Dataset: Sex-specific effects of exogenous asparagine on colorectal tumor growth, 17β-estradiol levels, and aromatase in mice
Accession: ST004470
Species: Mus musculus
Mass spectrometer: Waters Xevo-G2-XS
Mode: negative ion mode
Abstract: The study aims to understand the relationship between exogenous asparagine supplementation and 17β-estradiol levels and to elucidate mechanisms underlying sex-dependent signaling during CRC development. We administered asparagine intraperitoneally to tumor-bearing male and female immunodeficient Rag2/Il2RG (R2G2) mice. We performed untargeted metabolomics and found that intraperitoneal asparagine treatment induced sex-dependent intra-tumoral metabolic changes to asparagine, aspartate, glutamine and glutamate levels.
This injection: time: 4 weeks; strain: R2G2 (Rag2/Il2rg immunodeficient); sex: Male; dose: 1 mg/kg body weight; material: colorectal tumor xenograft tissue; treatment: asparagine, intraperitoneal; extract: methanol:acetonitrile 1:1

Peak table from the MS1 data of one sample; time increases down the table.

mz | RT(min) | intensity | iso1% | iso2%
748.806 | 2.28 | 5.9e3 | - | -
890.591 | 2.28 | 4.8e3 | 54 | -
894.618 | 2.28 | 4.7e3 | - | -
896.620 | 2.28 | 2.3e3 | - | -
101.005 | 2.28 | 2.1e3 | - | -
504.270 | 2.28 | 2.1e3 | 37 | -
911.598 | 2.28 | 1.1e3 | - | -
864.581 | 2.28 | 8.1e3 | 74 | -
760.525 | 2.28 | 4.8e3 | - | -
697.469 | 2.28 | 2.2e3 | - | -
887.604 | 2.28 | 2.1e3 | - | -
327.231 | 2.28 | 2.0e3 | 31 | -
938.599 | 2.28 | 1.2e3 | - | -
512.304 | 2.28 | 1.2e3 | - | -
878.592 | 2.29 | 8.7e3 | 55 | -
128.016 | 2.29 | 8.1e3 | 10 | -
876.578 | 2.29 | 6.5e3 | 55 | -
880.606 | 2.29 | 5.9e3 | 48 | -
882.618 | 2.29 | 3.5e3 | 49 | -
747.006 | 2.29 | 1.2e3 | - | -
464.312 | 2.29 | 1.1e3 | - | -
736.523 | 2.29 | 7.5e3 | 41 | -
893.609 | 2.29 | 3.1e3 | - | -
886.620 | 2.29 | 1.9e3 | - | -
253.218 | 2.29 | 1.9e3 | - | -
898.645 | 2.29 | 1.9e3 | - | -
282.248 | 2.29 | 1.6e3 | - | -
980.594 | 2.29 | 1.3e3 | 72 | -
708.498 | 2.29 | 1.1e3 | - | -
864.574 | 2.30 | 1.2e4 | 51 | -
480.271 | 2.30 | 3.9e3 | 40 | -
750.824 | 2.30 | 3.7e3 | - | -
418.271 | 2.30 | 1.9e3 | 32 | -
897.634 | 2.30 | 1.5e3 | - | -
722.995 | 2.30 | 6.5e3 | - | -
884.638 | 2.30 | 2.5e3 | - | -
304.233 | 2.30 | 1.1e3 | - | -
720.495 | 2.31 | 9.9e3 | 48 | -
812.577 | 2.31 | 7.9e3 | 47 | -
808.612 | 2.31 | 3.6e3 | 48 | -
